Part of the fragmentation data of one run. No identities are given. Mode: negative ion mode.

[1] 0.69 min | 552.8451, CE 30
strong (>30%): 174.9560 178.9490 308.9066 309.0769 327.0874 339.0873 355.0830 438.8657 507.1516
medium (5-30%): 146.9612 150.9543 158.9787 285.0764 288.9354 304.9137 321.0781 353.0669 369.0988

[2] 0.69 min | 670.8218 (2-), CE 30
strong (>30%): 158.9787 174.9561 288.9367 304.9142
medium (5-30%): 97.4390 130.9837 146.9612 272.9595 310.8712 418.8947 434.8734 440.8287 564.8303 577.0394 694.7861 808.7909 824.7706 938.7733

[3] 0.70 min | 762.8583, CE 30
strong (>30%): 174.9561 288.9366 304.9142
medium (5-30%): 130.9837 146.9612 158.9785 272.9586 418.8942 434.8716 548.8522 648.9514
weak (<5%): 159.9803 273.9611 275.0562 289.9390 290.9359 402.9167 405.0136

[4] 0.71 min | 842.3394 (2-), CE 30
strong (>30%): 145.0981 158.9786 174.9554 275.0559 796.1584
medium (5-30%): 146.3576 146.9605 214.8558 222.0367 314.5118 590.4922 666.1266 772.1740 1146.6465

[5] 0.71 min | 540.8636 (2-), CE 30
strong (>30%): 97.4409 114.0560 158.9787 174.9563 220.1564 231.0849 232.8752 259.0782 264.1478 282.8760 310.8714 373.0615 379.2115 410.9705 451.2333 473.1609 494.1785 523.1609

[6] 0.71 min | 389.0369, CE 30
strong (>30%): 146.9612 158.9785 174.9560 275.0562 389.0365
medium (5-30%): 130.9836 145.0982 231.0838 259.0784
weak (<5%): 157.9946 173.9720 243.0294 247.0609 304.9141

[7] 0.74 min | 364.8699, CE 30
strong (>30%): 112.9855
medium (5-30%): 128.9595 196.9469

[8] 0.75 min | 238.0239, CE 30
strong (>30%): 120.0125 154.0122 154.0622
medium (5-30%): 74.0070 124.0073 137.0357
weak (<5%): 71.0139 93.0456 151.9849 169.9866

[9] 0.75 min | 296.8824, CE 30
strong (>30%): 128.9595
medium (5-30%): 154.0622
weak (<5%): 104.0354 145.0620 145.0983

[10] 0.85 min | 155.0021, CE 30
strong (>30%): 111.0198

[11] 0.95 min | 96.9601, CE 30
strong (>30%): 96.9600
weak (<5%): 78.9590 79.9573

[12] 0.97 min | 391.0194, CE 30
strong (>30%): 172.9769 272.9928
medium (5-30%): 117.0191 254.9836
weak (<5%): 212.9877

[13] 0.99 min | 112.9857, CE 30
strong (>30%): 56.6423 70.2496

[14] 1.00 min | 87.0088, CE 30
strong (>30%): 87.0087
medium (5-30%): 53.4359 68.5980 78.3785

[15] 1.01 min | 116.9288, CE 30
strong (>30%): 54.8896 57.3846 67.6424 70.8973 72.5776 89.2515

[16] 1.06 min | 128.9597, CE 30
strong (>30%): 52.2809 56.6234 65.8159 66.1606 78.5215 79.3472

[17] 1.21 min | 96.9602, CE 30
strong (>30%): 96.9600
medium (5-30%): 78.9590
weak (<5%): 79.9573

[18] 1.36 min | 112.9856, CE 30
strong (>30%): 52.8593 57.8949 58.4128 62.2936 69.5497 96.1315 98.5066

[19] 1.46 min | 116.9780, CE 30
strong (>30%): 59.5468 60.2468 65.9543 77.4963 82.0833 88.1462

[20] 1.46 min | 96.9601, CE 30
strong (>30%): 96.9600
medium (5-30%): 78.9591
weak (<5%): 68.0298 79.9575

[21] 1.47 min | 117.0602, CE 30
strong (>30%): 55.6826 70.6221 78.0663 86.1554 95.8943 108.2076 108.5261

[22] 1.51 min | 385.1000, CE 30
strong (>30%): 117.0192
medium (5-30%): 51.1833 68.4827 73.0294 86.1878 96.8752 97.4367
weak (<5%): 71.6679

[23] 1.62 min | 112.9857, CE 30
strong (>30%): 51.4514 67.1230 69.1861 80.8349 85.8688 97.4417

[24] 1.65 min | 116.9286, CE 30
strong (>30%): 52.0721 52.7432 69.9762 90.3841 92.1038

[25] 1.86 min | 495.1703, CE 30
strong (>30%): 61.9883

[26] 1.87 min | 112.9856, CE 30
strong (>30%): 72.6267 73.8102 83.4224

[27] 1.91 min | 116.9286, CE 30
strong (>30%): 55.1620 55.9306 72.3401 72.3443 79.1390

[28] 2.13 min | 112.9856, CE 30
strong (>30%): 56.7713 78.8322

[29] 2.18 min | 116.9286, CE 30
strong (>30%): 51.1090 56.5924 64.5625 69.0916 70.6210 71.1393 75.2882 85.5524 85.6787

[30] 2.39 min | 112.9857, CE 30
strong (>30%): 56.3580 62.1557 62.5829 64.6929 72.0749 76.8689 93.8948

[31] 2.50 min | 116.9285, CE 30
strong (>30%): 60.5531 70.6240 72.4261 87.2302

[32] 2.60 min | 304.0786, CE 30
strong (>30%): 61.9884

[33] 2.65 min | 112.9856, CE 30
strong (>30%): 59.1820 67.5133 69.1926 70.4106

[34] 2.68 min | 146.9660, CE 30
strong (>30%): 61.9884
medium (5-30%): 102.9486 123.9465
weak (<5%): 64.8959 87.9254

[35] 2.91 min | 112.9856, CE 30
strong (>30%): 51.4741 56.5006 63.6057 65.4493 69.1824 84.5501

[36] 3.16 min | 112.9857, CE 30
strong (>30%): 54.8991 61.1175 66.6235

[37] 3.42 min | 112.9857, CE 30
strong (>30%): 53.0630 58.4733 72.1171 77.2872 77.4702

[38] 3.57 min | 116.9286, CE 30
strong (>30%): 55.4763 57.1914 58.3850 77.6701 97.5611 104.5314

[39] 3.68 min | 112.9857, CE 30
strong (>30%): 50.4270 94.0948

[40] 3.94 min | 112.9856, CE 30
strong (>30%): 58.0312 62.0677 79.8192 101.5829

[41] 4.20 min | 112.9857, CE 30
strong (>30%): 61.6905 69.8278 71.9849 90.9108 100.8971 101.6917

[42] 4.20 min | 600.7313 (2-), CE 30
strong (>30%): 600.7313
medium (5-30%): 83.0142 87.0087 88.0402 142.0510 181.0985 272.0781 438.1972 486.2219 869.4085
weak (<5%): 100.0405 127.0512 166.0622 184.0731 187.1091 213.0891 332.0995 456.2095

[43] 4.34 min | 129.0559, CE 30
strong (>30%): 62.3168

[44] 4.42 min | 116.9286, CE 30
strong (>30%): 50.8141 53.4998 70.6177 70.9039 74.5391 91.2367 93.2103 99.1834

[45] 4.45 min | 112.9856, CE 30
strong (>30%): 68.8182 68.8218 88.5337 97.4399

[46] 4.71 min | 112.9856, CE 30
strong (>30%): 54.4981 65.3526 77.5150 86.3317 93.6419 97.4402

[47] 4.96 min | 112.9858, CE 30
strong (>30%): 75.3241 108.0930

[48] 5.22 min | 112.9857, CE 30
strong (>30%): 55.3753 56.1085 57.9378 62.6565 91.3059 103.7391 111.1127

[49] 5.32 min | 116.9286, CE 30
strong (>30%): 54.0288 54.9050 55.0841 58.0603 65.0200 69.0670 71.9710 72.8766 81.0003 81.0460 84.8922 84.8986 92.0110 94.0336 104.9930 106.8759 109.0470 113.0413

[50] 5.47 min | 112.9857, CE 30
strong (>30%): 50.5094 55.3617 61.1434 63.1513 71.0236

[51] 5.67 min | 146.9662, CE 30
strong (>30%): 61.9884
medium (5-30%): 87.9252 102.9490
weak (<5%): 105.9174

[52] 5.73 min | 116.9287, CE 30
strong (>30%): 61.1184 62.2381 70.1701 71.5822 97.4392

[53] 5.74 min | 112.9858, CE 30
strong (>30%): 74.0762 83.6238 84.4551 110.8801

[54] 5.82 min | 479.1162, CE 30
strong (>30%): 61.9884
medium (5-30%): 67.9624

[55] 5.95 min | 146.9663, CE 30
strong (>30%): 61.9884
medium (5-30%): 87.9253 102.9486
weak (<5%): 85.9021 118.0775 123.9459 134.8964

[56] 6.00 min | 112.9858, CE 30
strong (>30%): 68.3408 97.4411
medium (5-30%): 50.7614 61.5835 67.6144

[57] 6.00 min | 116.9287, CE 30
strong (>30%): 52.1538 70.6209 74.6053 85.6066

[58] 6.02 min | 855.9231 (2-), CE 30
strong (>30%): 855.9215
medium (5-30%): 166.0614 324.1200 369.1519 424.1825 663.7924 664.2940 678.7946 679.2987 833.8834 834.3873
weak (<5%): 244.1302 664.7969 670.2908 700.8076 803.3721 834.8842 933.4644

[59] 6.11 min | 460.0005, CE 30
strong (>30%): 61.9884

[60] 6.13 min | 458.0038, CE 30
strong (>30%): 61.9884
weak (<5%): 458.0042

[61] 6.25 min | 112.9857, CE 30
strong (>30%): 56.9370 60.3453 82.1577 84.1983 92.8309 102.5141

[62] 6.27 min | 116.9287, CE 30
strong (>30%): 54.3333 54.6685 56.4716 67.0527 77.7307 81.3068

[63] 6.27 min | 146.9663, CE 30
strong (>30%): 61.9884
medium (5-30%): 87.9252 102.9487
weak (<5%): 103.9201 123.9465

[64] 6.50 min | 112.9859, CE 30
strong (>30%): 50.2774 67.9388 88.5632

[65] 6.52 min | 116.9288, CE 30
strong (>30%): 65.7603 69.3293 69.5467 78.3462 97.4413

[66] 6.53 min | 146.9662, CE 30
strong (>30%): 61.9884
medium (5-30%): 87.9254 102.9488
weak (<5%): 123.9464

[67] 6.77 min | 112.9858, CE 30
strong (>30%): 50.8834 56.5176 86.7769 97.4412

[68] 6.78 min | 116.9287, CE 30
strong (>30%): 71.2019 98.4258

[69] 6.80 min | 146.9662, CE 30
strong (>30%): 61.9884
medium (5-30%): 87.9253 102.9489
weak (<5%): 123.9467

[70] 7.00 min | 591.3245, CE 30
strong (>30%): 224.1623 276.9733 418.1261 512.5538

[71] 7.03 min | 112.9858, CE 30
strong (>30%): 60.6174 75.9330 76.6625

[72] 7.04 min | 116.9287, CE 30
strong (>30%): 80.5637

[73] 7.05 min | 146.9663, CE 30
strong (>30%): 61.9885
medium (5-30%): 102.9489
weak (<5%): 87.9257

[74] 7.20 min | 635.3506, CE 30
strong (>30%): 61.9883 104.8738 142.0149 154.8426 370.9008 419.6566 459.8694

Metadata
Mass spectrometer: Thermo Scientific Q Exactive Plus
